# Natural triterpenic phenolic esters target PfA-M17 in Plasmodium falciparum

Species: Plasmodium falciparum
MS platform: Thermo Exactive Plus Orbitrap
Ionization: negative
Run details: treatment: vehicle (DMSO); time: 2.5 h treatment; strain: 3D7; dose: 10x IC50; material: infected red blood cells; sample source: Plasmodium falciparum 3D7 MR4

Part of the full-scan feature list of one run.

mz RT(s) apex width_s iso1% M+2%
164.072 375 2.4e6 2 - -
178.973 376 2.6e6 18 2 2
174.947 376 1.0e6 16 - -
87.045 377 4.8e6 6 - -
216.928 377 2.2e6 8 - -
196.895 378 2.5e6 4 - -
98.974 378 5.1e5 5 - -
314.906 380 1.4e6 19 - -
160.936 380 1.3e6 15 - -
96.968 380 9.6e5 4 - -
98.974 380 7.9e5 3 - -
130.944 380 4.8e5 37 - -
262.049 383 4.9e6 8 9 -
412.882 383 1.5e6 24 - -
119.035 383 8.9e5 3 - -
98.974 383 1.2e6 2 - -
147.045 383 4.9e5 7 10 -
196.895 384 3.1e6 6 - -
510.859 384 8.4e5 28 - -
140.977 385 1.8e6 12 - -
194.942 385 7.3e5 7 - -
156.991 386 1.3e6 7 - -
195.051 386 1.3e6 25 - -
194.950 386 6.5e5 7 - -
194.942 386 1.1e6 3 - -
141.092 387 9.4e5 20 - -
160.935 387 1.2e6 12 - -
141.017 387 9.8e5 3 - -
196.895 388 3.2e6 10 - -
174.947 388 6.9e5 3 - -
196.950 388 2.2e6 8 - -
119.035 388 1.2e6 7 - -
220.943 388 7.0e5 16 - -
116.929 389 4.4e6 3 - -
178.940 389 6.3e5 7 - -
122.966 390 7.0e5 19 - -
292.917 391 6.0e5 7 - -
158.925 391 1.0e6 10 - -
116.929 392 4.0e6 2 - -
178.940 392 7.7e5 10 - -
141.017 392 8.5e5 11 - -
292.914 393 5.6e5 3 - -
267.074 393 4.8e5 6 18 -
116.929 394 4.1e6 2 - -
119.035 394 1.2e6 9 - -
195.021 395 5.1e5 5 - -
194.966 395 5.0e5 3 - -
130.944 397 8.0e5 17 - -
220.943 398 8.3e5 7 - -
194.872 398 5.4e5 3 - -
98.974 399 2.8e6 10 - -
196.895 399 2.7e6 5 - -
140.977 399 2.5e6 4 - -
194.942 399 1.8e6 10 - -
139.980 399 6.7e5 17 - -
194.927 399 6.1e5 3 - -
196.950 399 3.6e6 8 - -
116.929 400 4.2e6 5 - -
194.942 400 1.7e6 7 - -
160.935 400 6.5e5 16 - -
194.870 400 5.2e5 2 - -
141.092 401 1.1e6 4 - -
195.020 401 4.9e5 2 - -
141.017 402 7.0e5 10 - -
245.043 402 7.2e5 7 - -
119.035 403 1.4e6 15 - -
194.941 403 2.3e6 3 - -
292.915 403 1.1e6 11 - -
195.021 403 6.4e5 7 - -
141.092 404 1.1e6 6 - -
194.966 405 7.7e5 5 - -
194.871 405 6.4e5 5 - -
156.991 405 2.7e6 2 - -
130.944 406 8.8e5 11 - -
117.929 406 6.0e5 64 - -
139.980 406 7.7e5 9 - -
194.926 407 5.7e5 2 - -
116.929 408 3.9e6 8 - -
176.932 408 6.6e5 13 - -
140.977 409 3.1e6 6 - -
247.093 409 2.7e6 11 - -
196.895 409 2.0e6 17 - -
194.967 409 6.6e5 3 - -
132.946 409 5.3e5 31 - -
292.915 410 1.5e6 16 - -
139.980 410 6.5e5 2 - -
196.950 410 4.6e6 11 - -
156.991 410 3.2e6 6 - -
292.915 410 1.3e6 19 - -
178.940 411 1.0e6 34 - -
158.925 411 8.0e5 8 - -
345.070 412 1.3e6 22 - -
194.927 412 8.5e5 3 - -
116.929 412 3.7e6 7 - -
247.093 412 2.7e6 10 11 -
195.020 412 7.4e5 5 - -
156.991 413 3.1e6 14 - -
194.951 413 3.0e6 21 - -
194.954 413 7.9e5 5 - -
140.977 414 2.9e6 3 - -
292.917 414 1.4e6 11 - -
392.905 414 1.2e6 40 - -
176.932 414 1.2e6 12 - -
158.925 414 9.4e5 2 - -
176.932 414 7.4e5 11 - -
98.974 415 3.5e6 6 - -
292.930 415 1.4e6 15 - -
119.035 415 1.4e6 11 - -
141.092 415 1.3e6 8 - -
684.831 415 1.1e6 36 - -
194.925 415 5.3e5 2 - -
194.930 415 4.8e5 9 - -
195.021 415 7.9e5 15 - -
194.955 415 4.7e5 9 - -
586.854 416 3.5e6 42 - -
195.950 416 9.4e5 39 - -
158.925 416 8.8e5 6 - -
130.944 417 9.5e5 14 - -
292.932 419 1.5e6 39 - -
423.093 419 1.3e6 6 17 -
325.115 419 1.1e6 7 14 -
176.056 419 8.8e5 18 - -
116.929 420 3.5e6 6 - -
122.966 420 9.5e5 28 - -
429.058 420 9.6e5 7 12 -
304.115 420 6.4e5 18 - -
194.966 421 6.7e5 4 - -
194.965 422 7.0e5 3 - -
481.091 422 5.4e5 6 15 -
383.115 422 5.2e5 5 17 -
206.085 422 1.0e6 5 - -
141.092 423 1.2e6 9 - -
141.017 423 6.7e5 9 - -
122.966 423 9.1e5 8 - -
140.977 424 3.4e6 12 - -
245.043 424 2.0e6 11 - -
139.980 424 7.8e5 15 - -
194.952 425 1.6e6 4 - -
119.035 425 1.3e6 3 - -
194.927 425 7.0e5 3 - -
194.967 425 6.0e5 5 - -
130.944 426 1.1e6 3 - -
220.943 426 1.0e6 29 - -
194.943 427 1.7e6 9 - -
178.973 427 1.2e6 6 - -
292.916 427 8.1e5 10 - -
119.035 428 1.2e6 2 - -
141.092 428 1.2e6 4 - -
130.944 428 1.1e6 2 - -
552.954 429 1.2e6 13 - -
96.976 429 1.2e6 2 - -
96.995 429 9.1e5 2 - -
96.962 429 9.0e5 3 - -
194.965 429 5.6e5 4 - -
116.929 430 3.3e6 7 - -
156.991 430 1.8e6 6 - -
119.035 430 1.3e6 5 - -
96.964 430 7.2e5 7 - -
130.944 430 1.2e6 3 - -
96.976 430 1.1e6 4 - -
96.943 430 7.9e5 10 - -
194.872 430 5.5e5 6 - -
260.026 431 1.8e6 15 - -
160.935 431 8.3e5 7 - -
195.021 431 5.1e5 5 - -
196.895 432 2.3e6 9 - -
141.092 432 1.2e6 8 - -
100.934 432 6.3e5 33 - -
650.930 432 5.1e5 14 - -
194.942 435 1.3e6 10 - -
96.976 435 6.5e5 3 - -
122.966 435 1.2e6 9 - -
196.895 437 2.3e6 12 - -
103.040 438 6.8e5 22 - -
292.916 438 6.5e5 9 - -
158.119 438 5.1e5 13 - -
140.977 440 3.5e6 9 - -
119.035 440 1.4e6 12 - -
174.947 441 7.7e5 52 - -
122.966 442 1.3e6 16 - -
140.977 444 3.8e6 12 - -
216.928 444 2.1e6 17 - -
220.943 444 1.4e6 18 - -
160.935 444 1.1e6 30 - -
139.980 444 9.0e5 28 - -
178.973 446 2.8e6 36 - -
216.928 446 2.1e6 9 - -
196.895 446 1.6e6 9 - -
314.906 446 1.4e6 23 - -
174.947 446 9.2e5 22 - -
286.166 447 5.0e5 5 18 -
245.043 449 3.6e6 26 7 2
202.145 449 5.0e5 23 - -
103.040 449 1.7e6 11 4 -
141.092 449 1.4e6 21 - -
89.024 449 9.1e5 19 - -
141.017 450 3.1e6 8 - -
116.929 450 3.1e6 6 - -
130.944 450 1.5e6 27 - -
158.119 450 7.9e5 26 - -
